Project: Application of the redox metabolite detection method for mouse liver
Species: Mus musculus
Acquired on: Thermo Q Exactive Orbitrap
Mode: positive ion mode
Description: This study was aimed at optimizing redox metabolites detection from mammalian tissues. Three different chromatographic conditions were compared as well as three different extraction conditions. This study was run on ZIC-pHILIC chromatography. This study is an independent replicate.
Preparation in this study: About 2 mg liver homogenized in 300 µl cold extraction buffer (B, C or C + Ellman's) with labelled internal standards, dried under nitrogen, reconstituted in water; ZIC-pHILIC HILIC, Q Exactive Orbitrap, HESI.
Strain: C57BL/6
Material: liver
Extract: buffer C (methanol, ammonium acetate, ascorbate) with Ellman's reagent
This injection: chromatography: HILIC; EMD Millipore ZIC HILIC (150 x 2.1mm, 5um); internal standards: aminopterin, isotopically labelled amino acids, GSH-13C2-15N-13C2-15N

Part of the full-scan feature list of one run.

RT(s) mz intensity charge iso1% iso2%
591 560.079 1.0e6 1 17 -
591 206.055 5.9e5 1 6 -
591 306.075 2.3e5 1 12 -
591 688.134 1.8e5 1 30 -
592 134.045 1.9e5 - - -
594 378.068 2.3e5 - - -
594 184.065 1.8e5 - - -
595 98.984 5.8e5 - - -
595 176.103 5.6e5 1 7 -
595 159.076 4.3e5 1 10 -
595 448.048 2.0e5 1 21 -
597 173.021 2.9e6 1 4 1
597 388.998 2.5e5 - - -
597 306.129 1.8e5 - - -
598 195.003 1.4e6 1 3 -
598 333.140 6.2e5 1 14 -
598 216.985 4.3e5 - - -
598 164.074 2.4e5 1 9 -
598 218.150 2.2e5 1 9 -
598 250.999 1.9e5 - - -
602 74.096 5.8e6 - - -
602 428.036 1.0e6 1 11 -
602 450.019 1.9e5 - - -
606 325.043 1.0e6 1 8 -
606 347.025 3.4e5 1 11 -
609 205.082 7.0e5 1 9 -
609 608.089 5.7e5 1 19 6
609 204.087 2.7e5 - - -
609 630.071 2.7e5 1 19 -
611 74.096 4.8e6 - - -
611 166.071 1.0e6 1 6 -
611 489.115 6.9e5 1 17 -
613 176.067 4.9e5 1 5 -
613 255.009 2.7e5 - - -
615 174.998 1.7e5 - - -
617 175.083 3.2e5 - - -
620 342.139 2.3e6 - - -
620 147.076 1.4e6 - - -
620 162.076 1.3e6 - - -
620 130.050 1.2e6 - - -
620 118.086 9.4e5 - - -
620 162.113 6.9e5 - - -
620 114.091 6.7e5 - - -
620 221.111 6.6e5 1 14 -
620 190.107 6.0e5 - - -
620 505.070 5.4e5 - - -
620 208.118 5.0e5 - - -
620 414.006 3.6e5 - - -
620 165.087 3.1e5 - - -
620 204.123 3.0e5 - - -
620 144.066 2.8e5 - - -
620 180.087 2.6e5 - - -
620 364.121 2.2e5 - - -
620 245.113 2.1e5 - - -
624 349.054 1.2e6 1 12 -
624 371.036 5.2e5 1 12 -
624 137.046 4.8e5 - - -
626 74.096 5.3e6 - - -
626 123.040 1.8e5 - - -
631 128.954 3.3e5 - - -
635 74.096 4.8e6 - - -
635 342.139 8.5e5 1 12 -
635 130.159 5.3e5 - - -
635 309.129 2.1e5 - - -
635 232.140 1.9e5 - - -
635 414.006 1.8e5 - - -
635 142.026 1.8e5 - - -
642 283.019 2.9e5 - - -
642 142.948 1.9e5 - - -
648 305.134 1.9e5 - - -
648 223.075 1.8e5 - - -
650 237.016 1.9e5 - - -
652 252.993 7.7e5 1 8 -
652 219.005 3.1e5 - - -
652 313.029 3.1e5 - - -
652 482.997 2.4e5 - - -
655 181.008 4.3e5 - - -
659 405.009 3.0e5 1 10 -
659 422.036 1.8e5 - - -
661 342.139 3.6e5 - - -
663 74.096 3.7e6 - - -
663 139.018 1.8e5 - - -
666 114.091 5.8e5 - - -
670 74.097 4.1e6 - - -
670 364.065 1.1e6 1 10 2
670 386.047 3.7e5 1 11 -
674 104.107 2.7e6 1 6 -
674 744.083 3.7e5 1 34 -
674 139.018 1.7e5 - - -
677 74.097 3.6e6 - - -
677 283.019 5.1e5 1 7 -
677 127.039 2.2e5 - - -
677 225.016 2.1e5 - - -
677 305.001 1.8e5 - - -
681 104.107 2.5e6 - - -
687 74.097 3.1e6 - - -
692 74.097 3.6e6 - - -
696 139.018 1.7e5 - - -
698 74.097 3.4e6 - - -
698 130.159 4.8e5 - - -
